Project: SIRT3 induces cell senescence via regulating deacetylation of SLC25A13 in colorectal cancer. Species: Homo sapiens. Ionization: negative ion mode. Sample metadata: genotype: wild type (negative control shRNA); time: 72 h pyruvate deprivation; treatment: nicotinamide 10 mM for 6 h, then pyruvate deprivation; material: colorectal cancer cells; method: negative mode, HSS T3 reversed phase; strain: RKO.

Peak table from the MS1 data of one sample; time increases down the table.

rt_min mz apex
4.00 153.029 1.8e5
4.02 383.989 5.1e5
4.02 140.033 3.9e5
4.02 379.951 2.4e5
4.04 101.022 2.1e6
4.04 367.925 1.8e6
4.04 369.922 1.1e6
4.04 110.023 1.0e6
4.04 377.954 8.7e5
4.04 291.071 5.3e5
4.04 137.022 5.2e5
4.04 259.056 4.3e5
4.04 357.054 4.0e5
4.04 243.074 3.5e5
4.04 404.905 3.5e5
4.04 404.973 3.0e5
4.04 743.068 2.6e5
4.04 96.836 2.2e5
4.05 406.902 3.4e5
4.05 129.974 3.3e5
4.05 342.042 2.5e5
4.05 394.944 2.2e5
4.09 122.023 1.3e6
4.10 101.022 1.9e6
4.10 117.017 1.8e6
4.10 346.054 1.6e6
4.10 201.800 7.1e5
4.10 302.050 3.3e5
4.12 320.061 1.3e6
4.12 320.091 3.8e5
4.12 189.930 2.3e5
4.17 336.086 2.5e5
4.20 199.898 2.2e5
4.22 231.134 2.4e5
4.25 209.832 5.8e5
4.27 207.835 1.8e6
4.27 215.867 1.1e6
4.27 217.864 7.7e5
4.27 227.893 3.6e5
4.27 157.861 3.1e5
4.27 241.891 2.9e5
4.27 89.924 1.7e5
4.27 303.912 1.6e5
4.29 101.023 1.9e6
4.29 134.045 1.7e6
4.29 225.896 1.0e6
4.30 205.838 1.8e6
4.30 116.927 1.6e6
4.30 187.872 3.1e5
4.32 197.901 6.5e5
4.32 303.082 5.0e5
4.37 164.056 8.4e5
4.39 231.893 2.1e5
4.39 180.898 2.0e5
4.42 134.045 1.6e6
4.42 159.858 1.9e5
4.44 190.070 1.5e6
4.44 142.049 9.0e5
4.44 123.945 3.3e5
4.46 299.918 1.7e5
4.47 116.927 1.5e6
4.47 242.886 1.9e5
4.49 161.044 1.7e6
4.49 122.892 4.3e5
4.49 193.814 3.3e5
4.49 189.869 2.0e5
4.49 232.857 2.0e5
4.49 162.040 1.8e5
4.51 101.023 1.9e6
4.51 134.045 1.7e6
4.52 117.017 1.8e6
4.52 91.002 9.3e5
4.52 129.017 8.8e5
4.52 131.033 8.4e5
4.52 119.033 3.9e5
4.54 122.023 1.0e6
4.56 116.927 1.4e6
4.57 318.075 1.3e6
4.59 131.033 7.1e5
4.59 257.077 5.0e5
4.63 137.023 6.2e5
4.64 119.033 3.0e5
4.64 214.878 3.0e5
4.64 243.898 2.7e5
4.66 146.964 8.6e5
4.66 352.852 3.5e5
4.68 122.023 1.0e6
4.69 260.022 3.6e5
4.71 116.927 1.4e6
4.71 103.918 6.5e5
4.71 224.920 4.2e5
4.73 179.935 2.2e5
4.74 312.107 1.9e5
4.76 191.945 1.6e5
4.79 222.828 4.9e5
4.79 309.855 1.7e5
4.81 96.968 2.1e6
4.81 178.976 2.5e5
4.83 101.023 2.0e6
4.83 125.034 6.2e5
4.83 142.990 2.1e5
4.85 219.076 2.1e5
4.85 226.823 1.6e5
4.86 252.915 5.3e5
4.86 307.855 2.5e5
4.90 207.917 2.2e5
4.90 199.071 1.8e5
4.91 218.066 8.0e5
4.93 187.859 3.9e5
4.96 101.023 1.9e6
4.96 117.017 1.7e6
4.96 122.023 1.1e6
4.96 91.002 1.0e6
4.96 129.017 8.5e5
4.96 131.033 8.4e5
4.96 105.017 5.7e5
4.98 224.825 4.5e5
5.03 134.045 1.6e6
5.05 96.968 2.1e6
5.08 116.927 1.5e6
5.10 101.023 1.8e6
5.10 96.958 9.0e5
5.10 360.070 3.0e5
5.15 134.045 1.7e6
5.15 175.023 1.9e5
5.17 540.051 1.0e6
5.17 360.140 4.6e5
5.18 101.023 1.9e6
5.18 119.033 3.3e5
5.18 229.915 1.9e5
5.20 122.023 1.0e6
5.20 131.033 7.5e5
5.20 113.059 1.8e5
5.27 635.064 1.7e5
5.29 96.958 8.7e5
5.30 302.134 1.8e5
5.32 588.073 2.8e5
5.34 103.038 3.9e5
5.36 232.930 2.5e5
5.37 655.107 2.1e5
5.37 732.040 2.1e5
5.39 122.023 1.1e6
5.39 362.049 1.1e6
5.39 96.958 9.0e5
5.39 201.123 4.9e5
5.39 668.064 3.0e5
5.39 665.556 2.6e5
5.41 134.045 2.0e6
5.41 648.589 5.3e5
5.41 160.006 3.2e5
5.42 129.017 9.1e5
5.44 711.067 3.0e5
5.44 272.088 2.9e5
5.44 305.044 2.9e5
5.44 928.709 2.3e5
5.46 667.061 1.2e6
5.46 638.599 9.7e5
5.46 649.091 8.7e5
5.46 339.068 4.8e5
5.46 288.082 4.1e5
5.46 152.787 3.2e5
5.46 290.098 2.9e5
5.46 565.136 2.6e5
5.46 318.093 2.3e5
5.46 944.675 2.3e5
5.47 640.101 3.5e5
5.47 630.116 2.7e5
5.47 320.054 2.1e5
5.47 610.644 1.6e5
5.49 917.217 1.4e6
5.49 321.062 3.9e5
5.49 370.055 3.6e5
5.49 943.672 2.7e5
5.49 928.208 2.7e5
5.49 306.093 2.2e5
5.49 627.138 2.0e5
5.51 354.060 1.6e6
5.51 304.060 1.6e6
5.51 96.958 1.0e6
5.51 611.194 9.8e5
5.51 259.129 6.1e5
5.51 615.142 5.8e5
5.51 709.117 5.1e5
5.51 305.085 4.9e5
5.51 706.063 4.2e5
5.51 323.074 2.3e5
5.51 636.600 2.2e5
5.51 308.054 2.0e5
5.51 611.223 1.8e5
5.53 117.017 1.5e6
5.53 611.184 6.5e5
5.53 336.049 4.0e5
5.53 611.209 3.4e5
5.53 662.058 3.2e5
5.53 340.060 2.0e5
5.53 966.205 1.9e5
5.53 651.090 1.6e5
5.54 669.056 4.6e5
5.54 639.600 3.2e5
5.54 664.557 3.1e5
5.54 309.108 2.7e5
5.54 971.631 1.6e5
5.56 191.018 1.9e5
5.56 656.574 1.8e5
5.58 200.055 3.7e5
5.58 700.030 3.6e5
5.66 134.045 1.8e6
5.66 117.017 1.8e6
5.66 91.002 1.1e6
5.66 131.033 8.5e5
5.66 90.026 7.0e5
5.66 144.065 6.7e5
5.68 103.038 4.8e5
5.68 119.033 3.9e5
5.70 96.968 1.8e6
5.71 187.859 3.0e5
5.73 222.828 4.3e5
5.73 224.825 4.2e5
5.73 193.814 1.6e5
5.75 189.856 2.2e5
5.77 214.878 4.2e5
5.77 262.128 2.0e5
5.78 116.927 1.4e6
5.80 201.800 3.1e5
5.82 131.033 9.3e5
5.85 174.954 9.9e5
5.85 103.918 7.1e5
5.85 199.898 2.3e5
5.87 96.968 2.0e6
5.90 134.045 1.8e6
5.90 122.023 1.1e6
5.93 103.918 6.5e5
5.95 96.968 2.0e6
5.95 376.065 3.3e5
6.00 96.968 2.0e6
6.00 103.918 6.8e5
6.04 134.045 1.7e6
6.04 127.013 1.3e6
6.04 131.033 9.0e5
6.04 122.031 2.0e5
6.05 101.023 2.0e6
6.09 122.023 1.1e6
6.10 131.033 7.1e5
6.12 116.927 1.5e6
6.14 96.968 1.8e6
6.16 103.918 7.3e5
6.16 345.079 4.5e5
6.16 372.078 2.2e5
6.16 350.070 1.8e5
6.17 160.060 4.9e5
6.17 177.021 2.4e5
6.19 96.968 1.8e6
6.31 134.045 1.9e6
6.31 119.033 3.6e5
6.34 88.983 1.7e5
6.36 96.968 1.8e6
6.38 103.918 7.6e5
6.41 122.023 1.1e6
6.41 322.051 2.2e5
6.43 383.113 5.6e5
6.43 123.945 3.4e5
6.43 115.013 1.7e5
6.44 101.023 2.0e6
6.44 201.123 3.3e5
6.44 157.085 2.2e5
6.46 103.918 7.1e5
6.46 137.023 6.1e5
6.46 259.129 4.5e5
6.50 187.107 5.0e5
6.51 105.934 1.8e5
6.51 214.891 1.7e5
6.53 321.048 1.9e6
6.53 187.872 2.7e5
6.53 351.931 2.3e5
6.55 362.874 3.6e5
6.56 144.065 6.8e5
6.58 131.033 9.0e5
6.58 209.065 2.2e5
6.58 219.050 2.0e5
6.60 103.918 8.0e5
6.60 371.988 3.3e5
6.61 290.062 3.6e5
6.61 361.960 1.7e5
6.63 227.066 1.6e6
6.65 134.045 2.1e6
6.65 263.043 2.6e5
6.65 278.113 2.2e5
6.67 231.893 3.6e5
6.68 229.915 2.1e5
6.70 231.930 2.2e6
6.70 96.968 1.8e6
6.70 237.087 5.3e5
6.70 187.940 2.8e5
6.70 89.924 1.9e5
6.75 242.066 3.9e5
6.77 129.017 7.9e5
6.82 116.927 1.6e6
6.82 348.858 3.2e5
6.84 96.968 1.7e6
6.85 191.945 1.8e5
6.87 129.017 8.3e5
6.89 96.968 1.8e6
6.92 99.924 3.2e5
6.94 131.033 7.5e5
7.02 96.968 1.9e6
7.02 411.071 3.4e5
7.02 90.932 2.9e5
7.04 205.934 3.5e5
7.04 87.923 2.3e5
7.04 249.848 1.8e5
7.06 101.023 2.1e6
7.07 243.898 8.2e5
7.07 241.898 3.6e5
7.07 245.893 3.3e5
7.07 207.917 2.5e5
7.07 364.117 2.5e5
7.07 234.854 1.9e5
7.09 116.927 1.6e6
7.09 190.927 1.6e6
7.09 242.886 2.7e5
7.09 178.976 2.6e5
7.11 378.096 8.6e5
7.11 146.937 4.1e5
7.11 104.926 2.0e5
7.11 88.983 1.7e5
7.11 823.150 1.7e5
7.12 101.023 1.9e6
7.12 131.033 9.9e5
7.12 192.927 6.8e5
7.12 224.920 5.3e5
7.12 307.855 3.4e5
7.12 309.855 2.7e5
7.12 232.857 2.7e5
7.14 96.968 1.8e6
7.16 122.023 1.1e6
7.16 115.038 6.2e5
7.16 252.915 6.0e5
7.17 116.927 1.6e6
7.17 131.069 2.1e5
7.19 194.923 2.8e5
7.23 188.911 1.9e5
7.26 101.023 2.2e6
7.26 121.028 2.1e6
7.26 131.033 1.3e6
7.26 119.033 4.3e5
7.26 141.017 3.0e5
7.26 151.038 2.4e5
7.26 159.028 2.4e5
7.36 275.917 2.8e5
7.36 303.912 2.7e5
7.40 179.935 2.5e5
7.40 173.117 1.7e5
7.41 116.927 1.5e6
7.41 103.918 7.2e5
7.41 110.968 2.1e5
7.41 316.946 1.8e5
7.41 312.941 1.7e5
7.43 200.964 9.6e5
7.43 99.007 7.0e5
7.43 156.974 3.8e5
7.43 299.918 3.5e5
7.43 132.866 3.3e5
7.43 258.915 2.8e5
7.43 260.915 2.6e5
7.43 134.863 1.6e5
7.45 180.971 5.9e5
7.45 248.959 3.4e5
7.46 146.964 2.0e6
7.46 129.974 8.0e5
7.46 102.955 4.2e5
7.46 153.054 4.1e5
7.46 371.899 3.0e5
7.48 362.101 2.7e5
7.48 169.049 1.7e5
7.55 96.968 2.1e6
7.55 122.023 1.1e6
7.55 187.107 5.4e5
7.57 129.017 1.0e6
7.57 115.038 6.4e5
7.57 145.085 1.9e5
7.58 317.098 1.9e5
7.62 243.899 1.8e5
7.63 116.927 1.5e6
7.65 101.023 2.1e6
7.65 146.044 4.5e5
7.65 164.955 3.1e5
7.65 119.945 1.7e5
7.68 116.927 1.5e6
7.68 78.957 1.4e6
7.68 129.017 7.9e5
7.68 214.047 3.7e5
7.68 80.915 2.4e5
7.72 88.039 1.8e5
7.73 189.869 1.8e5
7.75 197.901 5.5e5
7.75 201.800 3.8e5
7.75 259.021 3.2e5
7.77 186.963 2.2e5
7.77 180.898 1.7e5
7.79 101.023 1.9e6
